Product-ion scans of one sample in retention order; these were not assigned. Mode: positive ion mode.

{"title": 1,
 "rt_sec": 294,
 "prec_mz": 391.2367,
 "mzs": [81.039, 98.955, 109.073, 121.074, 135.092, 154.987, 194.096, 219.192, 389.222, 391.237],
 "intensities": [2, 6, 2, 2, 3, 18, 3, 2, 2, 100]}

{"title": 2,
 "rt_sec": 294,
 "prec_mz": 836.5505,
 "mzs": [391.237, 421.246, 498.331, 733.486, 734.487, 790.543, 792.560, 793.563, 794.564, 836.550],
 "intensities": [6, 9, 5, 23, 10, 5, 100, 54, 18, 12]}

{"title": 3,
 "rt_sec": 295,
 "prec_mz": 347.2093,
 "mzs": [95.056, 105.041, 121.075, 123.089, 135.052, 151.047, 184.071, 191.123, 277.201, 347.209],
 "intensities": [2, 1, 1, 1, 1, 1, 1, 1, 1, 100]}

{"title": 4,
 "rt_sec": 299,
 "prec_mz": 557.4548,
 "mzs": [95.056, 109.074, 119.059, 161.110, 175.127, 291.180, 317.236, 375.317, 539.442, 557.455],
 "intensities": [8, 6, 9, 8, 10, 10, 8, 7, 8, 100]}

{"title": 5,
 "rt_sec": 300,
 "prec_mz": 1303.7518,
 "mzs": [154.987, 173.000, 245.211, 263.222, 264.226, 337.263, 338.267, 417.233, 418.237, 435.244],
 "intensities": [37, 11, 19, 69, 13, 100, 22, 67, 15, 5]}

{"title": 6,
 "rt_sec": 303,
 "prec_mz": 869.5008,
 "mzs": [98.955, 154.987, 172.999, 245.210, 263.222, 264.225, 337.263, 338.267, 417.233, 418.237],
 "intensities": [5, 42, 12, 17, 53, 11, 100, 25, 13, 4]}

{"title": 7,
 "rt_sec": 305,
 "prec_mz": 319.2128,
 "mzs": [95.056, 109.037, 123.054, 135.055, 137.072, 179.122, 180.125, 193.139, 265.165, 303.220],
 "intensities": [3, 8, 48, 7, 4, 100, 6, 3, 38, 4]}

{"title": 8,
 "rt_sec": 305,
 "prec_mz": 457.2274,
 "mzs": [95.056, 120.939, 176.971, 194.983, 337.262, 338.265, 359.245, 377.257, 439.216, 457.226],
 "intensities": [5, 12, 8, 32, 63, 15, 4, 14, 11, 100]}

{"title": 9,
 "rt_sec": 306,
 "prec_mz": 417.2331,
 "mzs": [81.038, 88.082, 93.041, 95.056, 98.955, 109.073, 121.074, 127.006, 154.987, 263.222],
 "intensities": [9, 9, 9, 24, 42, 16, 8, 10, 100, 16]}

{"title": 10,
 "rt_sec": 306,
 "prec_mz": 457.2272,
 "mzs": [109.073, 120.940, 176.971, 194.983, 317.236, 337.263, 338.267, 377.256, 439.214, 457.226],
 "intensities": [7, 14, 7, 35, 7, 59, 16, 13, 11, 100]}

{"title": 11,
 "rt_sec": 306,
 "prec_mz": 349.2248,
 "mzs": [81.039, 121.073, 157.074, 161.112, 209.096, 221.099, 239.108, 345.186, 347.213, 349.225],
 "intensities": [2, 1, 1, 1, 1, 1, 1, 1, 5, 100]}

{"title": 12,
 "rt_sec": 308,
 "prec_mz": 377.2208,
 "mzs": [225.092, 313.161, 317.195, 319.213, 335.175, 345.194, 351.174, 358.202, 375.206, 377.220],
 "intensities": [9, 10, 15, 20, 9, 10, 10, 24, 9, 100]}

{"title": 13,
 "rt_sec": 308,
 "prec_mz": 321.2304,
 "mzs": [95.056, 107.022, 109.037, 123.054, 135.056, 179.122, 180.126, 265.165, 291.183, 321.230],
 "intensities": [11, 6, 8, 43, 7, 100, 7, 22, 6, 25]}

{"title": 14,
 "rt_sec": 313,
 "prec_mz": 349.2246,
 "mzs": [79.024, 121.074, 209.095, 317.194, 319.210, 333.161, 333.228, 337.190, 349.224],
 "intensities": [1, 1, 1, 1, 1, 1, 2, 1, 100]}

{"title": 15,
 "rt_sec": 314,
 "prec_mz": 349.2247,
 "mzs": [81.038, 149.072, 177.107, 194.099, 319.213, 333.232, 347.208, 349.225],
 "intensities": [1, 1, 1, 1, 1, 1, 1, 100]}

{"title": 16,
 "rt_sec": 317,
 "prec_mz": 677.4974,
 "mzs": [333.192, 347.209, 349.225, 350.228, 351.240, 352.244, 365.222, 367.235, 385.170, 675.410],
 "intensities": [5, 5, 100, 19, 61, 13, 5, 2, 3, 11]}

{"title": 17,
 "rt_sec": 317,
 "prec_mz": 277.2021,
 "mzs": [81.038, 91.025, 93.040, 95.057, 105.042, 107.056, 119.059, 121.003, 147.093, 148.999],
 "intensities": [14, 14, 13, 17, 22, 14, 9, 12, 18, 100]}

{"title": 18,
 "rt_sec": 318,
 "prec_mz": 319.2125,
 "mzs": [109.036, 121.077, 123.055, 135.055, 147.095, 161.073, 177.105, 179.123, 317.196, 319.213],
 "intensities": [7, 7, 19, 71, 7, 9, 36, 29, 28, 100]}

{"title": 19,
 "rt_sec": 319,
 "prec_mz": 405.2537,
 "mzs": [319.213, 340.267, 341.198, 342.201, 343.205, 373.225, 374.231, 387.243, 405.254],
 "intensities": [2, 3, 100, 21, 3, 18, 3, 3, 23]}

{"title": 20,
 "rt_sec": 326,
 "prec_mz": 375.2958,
 "mzs": [157.078, 195.097, 209.114, 223.130, 235.132, 236.135, 249.148, 250.155, 251.162, 375.296],
 "intensities": [33, 27, 39, 33, 49, 17, 64, 72, 47, 100]}

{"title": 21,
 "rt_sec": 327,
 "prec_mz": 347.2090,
 "mzs": [95.055, 105.041, 143.062, 171.097, 185.110, 194.097, 195.098, 315.178, 335.179, 347.208],
 "intensities": [10, 25, 5, 6, 6, 9, 6, 6, 8, 100]}

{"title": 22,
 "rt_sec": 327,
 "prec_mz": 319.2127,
 "mzs": [79.021, 107.060, 109.073, 123.053, 177.109, 179.122, 180.124, 265.163, 271.151, 319.212],
 "intensities": [3, 4, 5, 6, 3, 24, 4, 4, 3, 100]}

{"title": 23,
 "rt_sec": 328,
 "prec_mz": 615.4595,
 "mzs": [295.179, 317.195, 319.213, 320.215, 321.227, 335.173, 347.210, 349.221, 613.332, 613.359],
 "intensities": [4, 9, 100, 16, 4, 4, 9, 11, 4, 5]}

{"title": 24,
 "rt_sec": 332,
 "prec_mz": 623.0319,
 "mzs": [277.201, 393.964, 413.971, 415.964, 455.981, 475.990, 477.985, 540.002, 558.015, 623.031],
 "intensities": [9, 19, 11, 9, 15, 17, 32, 79, 26, 100]}

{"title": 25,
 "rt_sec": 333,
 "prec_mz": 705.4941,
 "mzs": [319.212, 335.207, 353.220, 354.222, 409.249, 410.250, 413.278, 702.465, 703.477, 705.493],
 "intensities": [3, 3, 13, 2, 7, 2, 2, 6, 32, 100]}

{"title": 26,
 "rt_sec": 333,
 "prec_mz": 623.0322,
 "mzs": [331.942, 393.963, 413.969, 415.965, 455.981, 475.989, 477.985, 540.005, 558.013, 623.031],
 "intensities": [10, 17, 11, 10, 17, 15, 28, 84, 27, 100]}

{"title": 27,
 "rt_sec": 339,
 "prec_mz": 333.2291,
 "mzs": [95.056, 96.061, 131.059, 135.055, 145.076, 149.073, 161.073, 218.096, 331.211, 333.228],
 "intensities": [9, 6, 9, 14, 6, 6, 7, 6, 15, 100]}

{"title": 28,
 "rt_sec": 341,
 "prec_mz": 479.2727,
 "mzs": [105.042, 229.069, 325.202, 353.197, 354.200, 371.211, 372.213, 463.276, 477.257, 479.272],
 "intensities": [5, 5, 17, 14, 5, 55, 15, 21, 10, 100]}

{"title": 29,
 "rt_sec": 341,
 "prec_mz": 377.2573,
 "mzs": [130.976, 148.987, 167.002, 319.185, 320.187, 337.196, 338.200, 343.212, 357.228, 377.256],
 "intensities": [16, 10, 8, 11, 6, 14, 11, 5, 7, 100]}

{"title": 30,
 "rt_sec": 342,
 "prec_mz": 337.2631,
 "mzs": [95.056, 109.038, 109.073, 123.054, 137.071, 179.122, 180.125, 279.181, 303.220, 335.247],
 "intensities": [7, 7, 7, 55, 7, 100, 15, 15, 8, 33]}

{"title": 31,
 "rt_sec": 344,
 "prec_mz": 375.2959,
 "mzs": [157.078, 195.097, 208.107, 209.114, 223.132, 235.131, 249.148, 250.155, 251.162, 375.296],
 "intensities": [34, 25, 18, 28, 24, 49, 71, 81, 46, 100]}

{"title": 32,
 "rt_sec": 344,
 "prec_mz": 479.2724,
 "mzs": [229.066, 325.203, 326.206, 353.198, 354.203, 355.216, 371.211, 372.214, 373.219, 479.272],
 "intensities": [4, 14, 4, 15, 4, 1, 54, 14, 2, 100]}

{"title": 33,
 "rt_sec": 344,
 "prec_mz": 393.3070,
 "mzs": [157.078, 195.098, 209.114, 223.131, 235.131, 249.147, 250.154, 251.163, 375.294, 391.239],
 "intensities": [41, 48, 60, 27, 69, 100, 63, 52, 75, 31]}

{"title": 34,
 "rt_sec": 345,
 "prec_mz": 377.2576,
 "mzs": [130.976, 148.989, 249.147, 250.153, 319.184, 320.185, 337.193, 338.198, 355.203, 377.258],
 "intensities": [15, 10, 4, 5, 15, 5, 22, 9, 4, 100]}

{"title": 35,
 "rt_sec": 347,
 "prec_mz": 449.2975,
 "mzs": [95.056, 105.042, 140.043, 291.181, 307.163, 337.262, 382.304, 446.336, 447.276, 449.296],
 "intensities": [2, 2, 3, 2, 2, 2, 2, 4, 7, 100]}

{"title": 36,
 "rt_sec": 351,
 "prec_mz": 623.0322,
 "mzs": [331.942, 393.963, 413.971, 415.964, 455.980, 475.990, 477.985, 540.004, 558.013, 623.032],
 "intensities": [10, 16, 9, 8, 15, 17, 29, 99, 26, 100]}

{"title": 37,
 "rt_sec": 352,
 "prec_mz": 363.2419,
 "mzs": [165.107, 361.276, 363.242],
 "intensities": [13, 14, 100]}

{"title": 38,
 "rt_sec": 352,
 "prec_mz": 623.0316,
 "mzs": [393.965, 413.970, 415.966, 455.983, 475.989, 477.985, 540.003, 541.007, 558.016, 623.032],
 "intensities": [14, 10, 9, 14, 15, 23, 84, 9, 22, 100]}

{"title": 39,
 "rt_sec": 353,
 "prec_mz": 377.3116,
 "mzs": [107.058, 142.053, 149.109, 157.078, 158.082, 159.094, 160.098, 171.096, 253.179, 377.312],
 "intensities": [7, 7, 11, 100, 12, 58, 7, 8, 8, 71]}

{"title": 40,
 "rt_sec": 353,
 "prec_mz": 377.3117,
 "mzs": [142.054, 149.109, 157.078, 158.082, 159.094, 160.097, 171.095, 197.112, 251.163, 377.312],
 "intensities": [8, 12, 100, 14, 58, 8, 8, 7, 9, 75]}

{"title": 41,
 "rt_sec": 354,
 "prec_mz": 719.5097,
 "mzs": [184.052, 367.236, 368.239, 375.243, 423.264, 424.269, 619.382, 716.463, 717.455, 719.509],
 "intensities": [1, 9, 1, 1, 6, 2, 1, 1, 5, 100]}

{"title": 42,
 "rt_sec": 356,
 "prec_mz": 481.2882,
 "mzs": [355.215, 356.218, 357.221, 373.227, 481.288],
 "intensities": [49, 12, 1, 2, 100]}

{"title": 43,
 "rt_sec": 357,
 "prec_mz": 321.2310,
 "mzs": [95.056, 109.037, 119.059, 123.054, 135.054, 179.122, 180.125, 265.164, 303.219, 321.231],
 "intensities": [8, 12, 7, 46, 11, 100, 7, 19, 7, 54]}

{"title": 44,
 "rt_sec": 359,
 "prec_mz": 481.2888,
 "mzs": [177.105, 333.232, 334.233, 355.215, 356.218, 373.229, 461.196, 479.267, 479.306, 481.288],
 "intensities": [2, 19, 2, 44, 11, 2, 2, 2, 2, 100]}

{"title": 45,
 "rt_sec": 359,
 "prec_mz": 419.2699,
 "mzs": [154.985, 333.232, 355.212, 356.218, 357.231, 372.215, 387.242, 388.245, 389.254, 419.269],
 "intensities": [3, 3, 6, 2, 2, 2, 32, 8, 4, 100]}

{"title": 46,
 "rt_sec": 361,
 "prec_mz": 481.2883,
 "mzs": [333.231, 334.236, 355.213, 357.230, 461.202, 461.259, 479.212, 479.275, 479.305, 481.288],
 "intensities": [73, 14, 43, 32, 21, 14, 13, 36, 34, 100]}

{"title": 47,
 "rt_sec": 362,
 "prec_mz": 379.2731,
 "mzs": [142.054, 157.077, 158.082, 159.094, 197.113, 211.128, 236.143, 337.192, 377.308, 379.273],
 "intensities": [13, 100, 16, 61, 11, 11, 14, 11, 31, 54]}

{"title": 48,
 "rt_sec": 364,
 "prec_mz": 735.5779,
 "mzs": [277.198, 321.151, 376.314, 379.274, 380.278, 381.282, 465.351, 575.497, 732.444, 733.487],
 "intensities": [3, 4, 6, 100, 31, 3, 3, 2, 3, 16]}

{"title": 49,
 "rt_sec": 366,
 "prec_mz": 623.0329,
 "mzs": [331.945, 393.960, 413.970, 415.966, 455.982, 475.990, 477.984, 540.003, 558.014, 623.031],
 "intensities": [9, 20, 15, 11, 17, 16, 34, 84, 28, 100]}

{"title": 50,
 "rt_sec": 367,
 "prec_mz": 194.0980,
 "mzs": [77.009, 79.023, 91.021, 103.026, 105.042, 106.046, 107.022, 134.070, 135.022],
 "intensities": [8, 12, 2, 34, 100, 5, 3, 6, 3]}

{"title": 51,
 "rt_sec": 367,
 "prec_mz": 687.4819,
 "mzs": [333.188, 335.208, 336.212, 337.266, 391.234, 392.237, 559.356, 684.459, 685.467, 687.483],
 "intensities": [2, 12, 3, 2, 4, 2, 2, 4, 12, 100]}

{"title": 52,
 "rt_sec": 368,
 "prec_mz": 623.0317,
 "mzs": [331.943, 393.962, 413.970, 455.982, 475.989, 477.984, 540.003, 541.007, 558.013, 623.031],
 "intensities": [8, 15, 13, 12, 12, 30, 87, 9, 26, 100]}

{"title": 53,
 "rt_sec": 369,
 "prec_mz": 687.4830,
 "mzs": [234.166, 293.197, 319.211, 335.207, 336.214, 391.239, 392.242, 684.447, 685.470, 687.482],
 "intensities": [2, 2, 2, 14, 3, 6, 3, 3, 14, 100]}

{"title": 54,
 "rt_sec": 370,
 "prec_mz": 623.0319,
 "mzs": [393.962, 413.970, 415.966, 455.983, 475.989, 477.985, 540.004, 541.006, 558.013, 623.032],
 "intensities": [16, 9, 10, 14, 18, 31, 80, 8, 24, 100]}

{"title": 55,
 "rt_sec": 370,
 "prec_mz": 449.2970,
 "mzs": [95.056, 133.075, 151.087, 188.060, 245.208, 325.204, 337.264, 446.320, 447.288, 449.294],
 "intensities": [8, 8, 6, 8, 7, 5, 11, 6, 22, 100]}

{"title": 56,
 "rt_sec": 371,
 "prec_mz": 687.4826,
 "mzs": [317.199, 335.209, 336.214, 375.250, 391.236, 392.241, 573.375, 684.447, 685.468, 687.482],
 "intensities": [2, 15, 3, 1, 7, 2, 1, 1, 20, 100]}

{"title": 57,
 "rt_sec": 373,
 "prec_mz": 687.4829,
 "mzs": [317.197, 335.207, 336.212, 373.231, 375.240, 391.238, 392.238, 547.359, 685.466, 687.482],
 "intensities": [2, 12, 2, 2, 2, 8, 2, 2, 24, 100]}

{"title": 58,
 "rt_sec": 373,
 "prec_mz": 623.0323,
 "mzs": [331.943, 393.963, 413.969, 415.965, 455.983, 475.991, 477.985, 540.004, 558.014, 623.032],
 "intensities": [9, 20, 13, 10, 16, 13, 27, 76, 23, 100]}

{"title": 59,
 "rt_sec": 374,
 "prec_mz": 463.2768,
 "mzs": [131.020, 355.214, 356.218, 357.221, 373.224, 463.276],
 "intensities": [1, 33, 8, 1, 1, 100]}

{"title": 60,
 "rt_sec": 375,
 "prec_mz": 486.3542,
 "mzs": [109.037, 125.106, 147.093, 149.109, 163.125, 191.087, 219.192, 245.138, 315.219, 316.223],
 "intensities": [11, 7, 8, 36, 8, 19, 15, 15, 100, 26]}

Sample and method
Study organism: Several mushrooms species
MS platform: impact HD
Setting: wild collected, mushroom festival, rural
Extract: methanol
Material: mushroom fruiting body tissue
Title: Mount Pisgah Mushrooms 2019 Samples
Tags: Mushrooms, Mount Pisgah
